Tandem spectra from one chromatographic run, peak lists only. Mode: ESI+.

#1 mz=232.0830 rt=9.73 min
-----
77.0428 ; intensité 159
122.0116 ; intensité 81
150.0562 ; intensité 87
151.0449 ; intensité 53
151.0606 ; intensité 210
165.0722 ; intensité 54
176.0670 ; intensité 999
177.0707 ; intensité 280
178.0751 ; intensité 157
201.0615 ; intensité 101
202.0709 ; intensité 124
203.0811 ; intensité 279
204.0844 ; intensité 269
205.0896 ; intensité 86
-----

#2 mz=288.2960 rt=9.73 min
-----
70.0678 ; intensité 267
88.0789 ; intensité 436
105.0368 ; intensité 217
106.0908 ; intensité 227
176.0715 ; intensité 371
177.0762 ; intensité 461
178.0820 ; intensité 244
179.0820 ; intensité 100
190.0115 ; intensité 94
203.0785 ; intensité 999
204.0892 ; intensité 331
232.0827 ; intensité 215
244.2708 ; intensité 119
272.1466 ; intensité 124
-----

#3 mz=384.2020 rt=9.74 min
-----
132.0846 ; intensité 72
135.0171 ; intensité 184
136.0114 ; intensité 88
136.0286 ; intensité 69
167.9960 ; intensité 999
169.0021 ; intensité 331
169.9954 ; intensité 762
170.9969 ; intensité 87
184.1148 ; intensité 66
241.1995 ; intensité 51
275.1525 ; intensité 54
287.8593 ; intensité 84
297.1098 ; intensité 57
357.2422 ; intensité 91
-----

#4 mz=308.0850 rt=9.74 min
-----
81.1113 ; intensité 43
91.0604 ; intensité 99
124.0249 ; intensité 63
125.0943 ; intensité 47
135.0202 ; intensité 142
135.0467 ; intensité 115
136.0226 ; intensité 60
166.9903 ; intensité 58
167.9967 ; intensité 999
168.9984 ; intensité 76
209.8749 ; intensité 230
210.8829 ; intensité 58
234.0987 ; intensité 43
270.2818 ; intensité 57
-----

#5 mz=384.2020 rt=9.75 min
-----
57.0713 ; intensité 190
67.0679 ; intensité 131
91.0595 ; intensité 116
92.0504 ; intensité 182
124.0265 ; intensité 199
135.0188 ; intensité 167
136.0180 ; intensité 117
144.0128 ; intensité 133
167.9970 ; intensité 976
169.0016 ; intensité 463
169.9941 ; intensité 999
184.0692 ; intensité 149
199.1486 ; intensité 158
254.0058 ; intensité 122
-----

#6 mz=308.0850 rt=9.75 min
-----
85.0317 ; intensité 113
88.0286 ; intensité 61
93.0373 ; intensité 91
132.0788 ; intensité 66
135.0192 ; intensité 76
135.0437 ; intensité 66
136.0212 ; intensité 269
161.0971 ; intensité 119
167.9959 ; intensité 999
169.0002 ; intensité 107
169.9979 ; intensité 108
179.9984 ; intensité 149
209.8744 ; intensité 269
210.8781 ; intensité 76
-----

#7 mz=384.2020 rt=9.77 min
-----
81.0748 ; intensité 53
85.0351 ; intensité 92
101.0821 ; intensité 56
109.0163 ; intensité 49
135.0170 ; intensité 89
136.0267 ; intensité 85
167.9983 ; intensité 999
169.0004 ; intensité 402
169.9947 ; intensité 400
170.9945 ; intensité 47
176.0644 ; intensité 80
311.2139 ; intensité 50
312.1210 ; intensité 39
357.2404 ; intensité 127
-----

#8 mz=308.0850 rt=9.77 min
-----
81.0784 ; intensité 66
92.0518 ; intensité 240
118.0671 ; intensité 56
135.0167 ; intensité 265
135.0491 ; intensité 90
136.0254 ; intensité 185
137.0237 ; intensité 72
146.0738 ; intensité 117
161.0996 ; intensité 49
167.9979 ; intensité 999
169.0025 ; intensité 247
169.9973 ; intensité 66
208.9937 ; intensité 49
209.8800 ; intensité 214
-----

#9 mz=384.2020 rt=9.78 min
-----
85.0329 ; intensité 244
111.0813 ; intensité 119
133.1069 ; intensité 102
135.0175 ; intensité 173
137.0126 ; intensité 105
167.9979 ; intensité 797
169.0004 ; intensité 771
169.9954 ; intensité 999
171.1045 ; intensité 90
171.9935 ; intensité 94
202.1337 ; intensité 95
287.8369 ; intensité 169
338.3939 ; intensité 194
341.2118 ; intensité 137
-----

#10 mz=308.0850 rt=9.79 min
-----
85.0336 ; intensité 118
108.9940 ; intensité 230
124.0290 ; intensité 135
125.0247 ; intensité 179
132.0557 ; intensité 94
135.0189 ; intensité 218
137.0220 ; intensité 133
161.1038 ; intensité 384
167.9995 ; intensité 999
169.0027 ; intensité 120
169.9937 ; intensité 94
209.8819 ; intensité 280
210.8791 ; intensité 143
227.8907 ; intensité 271
-----

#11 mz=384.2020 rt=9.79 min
-----
81.0765 ; intensité 78
110.0220 ; intensité 137
124.9958 ; intensité 126
125.0247 ; intensité 287
129.0680 ; intensité 78
159.0167 ; intensité 166
167.9992 ; intensité 999
168.9994 ; intensité 300
169.9954 ; intensité 916
173.0376 ; intensité 113
225.9872 ; intensité 67
226.0710 ; intensité 102
269.1936 ; intensité 80
371.2694 ; intensité 81
-----

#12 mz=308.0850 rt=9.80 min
-----
77.0375 ; intensité 77
93.0682 ; intensité 74
124.0268 ; intensité 130
133.1016 ; intensité 77
135.0189 ; intensité 121
135.0429 ; intensité 233
167.9973 ; intensité 999
168.9986 ; intensité 95
209.8766 ; intensité 277
210.8739 ; intensité 85
210.8888 ; intensité 105
212.9469 ; intensité 69
228.8874 ; intensité 146
249.9907 ; intensité 72
-----

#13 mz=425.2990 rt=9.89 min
-----
81.0728 ; intensité 95
85.1049 ; intensité 152
109.1048 ; intensité 105
137.0943 ; intensité 75
149.0514 ; intensité 224
151.0794 ; intensité 129
184.9656 ; intensité 196
189.0960 ; intensité 232
192.1033 ; intensité 131
229.1319 ; intensité 105
239.1754 ; intensité 170
241.0387 ; intensité 141
331.2123 ; intensité 77
425.3008 ; intensité 999
-----

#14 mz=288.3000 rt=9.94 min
-----
77.0434 ; intensité 61
88.0786 ; intensité 999
89.0826 ; intensité 111
102.0943 ; intensité 113
105.0394 ; intensité 139
106.0909 ; intensité 276
178.0835 ; intensité 100
192.9851 ; intensité 74
215.1710 ; intensité 72
218.1582 ; intensité 61
221.1286 ; intensité 63
225.0437 ; intensité 72
232.1199 ; intensité 107
234.1207 ; intensité 98
-----

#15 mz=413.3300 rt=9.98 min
-----
67.0591 ; intensité 59
95.0881 ; intensité 130
116.0575 ; intensité 102
147.1209 ; intensité 54
160.1210 ; intensité 44
167.0761 ; intensité 54
171.1141 ; intensité 175
198.0783 ; intensité 40
227.2714 ; intensité 68
231.1369 ; intensité 58
293.9855 ; intensité 69
329.7142 ; intensité 52
334.8327 ; intensité 48
413.3336 ; intensité 999
-----

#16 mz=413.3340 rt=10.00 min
-----
61.0158 ; intensité 64
116.0490 ; intensité 71
116.0571 ; intensité 179
132.9797 ; intensité 97
149.0253 ; intensité 62
184.1130 ; intensité 79
222.1981 ; intensité 143
259.2420 ; intensité 73
267.2020 ; intensité 68
270.1633 ; intensité 77
314.3104 ; intensité 71
315.2012 ; intensité 82
352.4002 ; intensité 73
413.3301 ; intensité 999
-----

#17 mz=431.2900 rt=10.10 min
-----
81.0771 ; intensité 24
91.0608 ; intensité 39
93.0740 ; intensité 23
95.0717 ; intensité 25
120.9776 ; intensité 41
132.0840 ; intensité 30
134.1087 ; intensité 23
138.9920 ; intensité 49
165.0795 ; intensité 19
174.1347 ; intensité 105
270.2769 ; intensité 24
287.1769 ; intensité 43
308.9047 ; intensité 19
431.2861 ; intensité 999
-----

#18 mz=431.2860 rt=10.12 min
-----
73.0469 ; intensité 203
91.0599 ; intensité 414
95.0886 ; intensité 203
120.9756 ; intensité 406
121.0703 ; intensité 268
137.0674 ; intensité 244
138.9913 ; intensité 999
154.9780 ; intensité 406
174.1351 ; intensité 381
320.1615 ; intensité 309
326.9724 ; intensité 227
342.3232 ; intensité 292
355.2125 ; intensité 203
370.2599 ; intensité 244
-----

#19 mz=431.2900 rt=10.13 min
-----
73.0508 ; intensité 54
85.1023 ; intensité 56
120.9785 ; intensité 69
133.0940 ; intensité 63
135.0858 ; intensité 87
138.9936 ; intensité 179
144.0966 ; intensité 73
172.1231 ; intensité 82
201.0364 ; intensité 63
212.8584 ; intensité 52
241.1266 ; intensité 121
282.9429 ; intensité 63
354.3792 ; intensité 78
431.2849 ; intensité 999
-----

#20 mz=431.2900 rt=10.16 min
-----
86.1056 ; intensité 61
136.9809 ; intensité 57
138.9810 ; intensité 63
138.9966 ; intensité 370
140.0204 ; intensité 218
154.9874 ; intensité 57
173.9975 ; intensité 51
197.0681 ; intensité 59
220.9872 ; intensité 110
236.0694 ; intensité 55
246.1989 ; intensité 59
293.1944 ; intensité 57
317.2260 ; intensité 57
431.2892 ; intensité 999
-----

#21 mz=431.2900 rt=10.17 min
-----
109.1102 ; intensité 68
120.9807 ; intensité 369
121.0964 ; intensité 68
122.9782 ; intensité 146
135.1300 ; intensité 155
138.9939 ; intensité 162
184.0788 ; intensité 100
231.1149 ; intensité 166
245.0607 ; intensité 96
264.2045 ; intensité 125
266.0888 ; intensité 71
314.0680 ; intensité 68
330.2160 ; intensité 175
431.2937 ; intensité 999
-----

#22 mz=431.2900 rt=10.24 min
-----
88.9814 ; intensité 167
95.0967 ; intensité 111
138.9897 ; intensité 124
150.0388 ; intensité 50
153.0449 ; intensité 45
172.0548 ; intensité 59
210.0913 ; intensité 73
267.0174 ; intensité 45
287.1710 ; intensité 284
287.1839 ; intensité 47
288.1712 ; intensité 66
329.1207 ; intensité 96
368.1212 ; intensité 47
431.2884 ; intensité 999
-----

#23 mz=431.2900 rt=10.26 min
-----
73.0534 ; intensité 16
91.0490 ; intensité 29
92.0672 ; intensité 18
120.9837 ; intensité 96
138.9933 ; intensité 30
287.1713 ; intensité 342
288.1761 ; intensité 59
326.9766 ; intensité 50
327.9745 ; intensité 18
349.7969 ; intensité 44
391.3157 ; intensité 19
392.1164 ; intensité 20
401.0297 ; intensité 39
431.2847 ; intensité 999
-----

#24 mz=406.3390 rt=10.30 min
-----
81.0256 ; intensité 75
91.0592 ; intensité 999
94.0240 ; intensité 76
105.0753 ; intensité 77
167.0810 ; intensité 85
185.1590 ; intensité 476
204.0665 ; intensité 89
205.0790 ; intensité 79
225.0150 ; intensité 803
227.0112 ; intensité 523
239.0212 ; intensité 65
250.1867 ; intensité 58
251.0406 ; intensité 200
313.1259 ; intensité 54
-----

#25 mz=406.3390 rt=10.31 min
-----
91.0584 ; intensité 999
94.0334 ; intensité 38
97.1021 ; intensité 47
114.1285 ; intensité 41
121.1059 ; intensité 37
131.0926 ; intensité 88
185.1587 ; intensité 162
191.0495 ; intensité 33
197.9925 ; intensité 32
225.0165 ; intensité 440
226.0186 ; intensité 153
227.0122 ; intensité 276
240.0428 ; intensité 148
276.0149 ; intensité 34
-----

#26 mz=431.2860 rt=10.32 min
-----
91.0577 ; intensité 32
229.1252 ; intensité 29
287.1685 ; intensité 415
288.1732 ; intensité 73
431.2865 ; intensité 999
-----

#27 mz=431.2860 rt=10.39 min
-----
91.0581 ; intensité 23
149.0281 ; intensité 150
172.0543 ; intensité 21
229.1245 ; intensité 40
252.0692 ; intensité 18
266.0911 ; intensité 33
274.0685 ; intensité 21
286.0341 ; intensité 20
287.1690 ; intensité 358
288.1748 ; intensité 47
300.0486 ; intensité 20
302.0565 ; intensité 46
330.0924 ; intensité 25
431.2861 ; intensité 999
-----

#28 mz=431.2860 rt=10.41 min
-----
149.0281 ; intensité 448
238.0946 ; intensité 42
252.0704 ; intensité 45
266.0891 ; intensité 100
267.0900 ; intensité 42
274.0703 ; intensité 63
286.0227 ; intensité 30
286.0411 ; intensité 69
287.1686 ; intensité 382
288.1712 ; intensité 78
300.0477 ; intensité 61
301.0578 ; intensité 77
302.0623 ; intensité 122
431.2870 ; intensité 999
-----

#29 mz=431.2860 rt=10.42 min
-----
149.0279 ; intensité 643
150.0337 ; intensité 45
238.0934 ; intensité 79
252.0704 ; intensité 113
266.0840 ; intensité 114
274.0693 ; intensité 109
276.0725 ; intensité 50
286.0356 ; intensité 115
287.1686 ; intensité 436
300.0473 ; intensité 64
301.0576 ; intensité 54
302.0605 ; intensité 136
303.0660 ; intensité 63
431.2870 ; intensité 999
-----

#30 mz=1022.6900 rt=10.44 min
-----
86.1002 ; intensité 327
199.1847 ; intensité 882
227.1824 ; intensité 999
229.1255 ; intensité 376
245.1916 ; intensité 299
328.1952 ; intensité 340
338.2409 ; intensité 657
342.2110 ; intensité 357
356.2501 ; intensité 721
395.2694 ; intensité 249
441.2797 ; intensité 596
451.3242 ; intensité 515
469.3359 ; intensité 806
685.4686 ; intensité 365
-----

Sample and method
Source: Rhizoctonia solani
MS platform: Xevo G2 Q-Tof
Preparation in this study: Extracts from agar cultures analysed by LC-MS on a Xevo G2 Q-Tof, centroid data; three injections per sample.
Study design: Bacillus velezensis was grown alone and in co-culture with the pathogens Burkholderia glumae, Gaeumannomyces graminis and Rhizoctonia solani on LB or PDA. Extracts from monocultures, co-culture zones and interaction zones were compared with medium blanks to study metabolites produced during antagonism.
Study: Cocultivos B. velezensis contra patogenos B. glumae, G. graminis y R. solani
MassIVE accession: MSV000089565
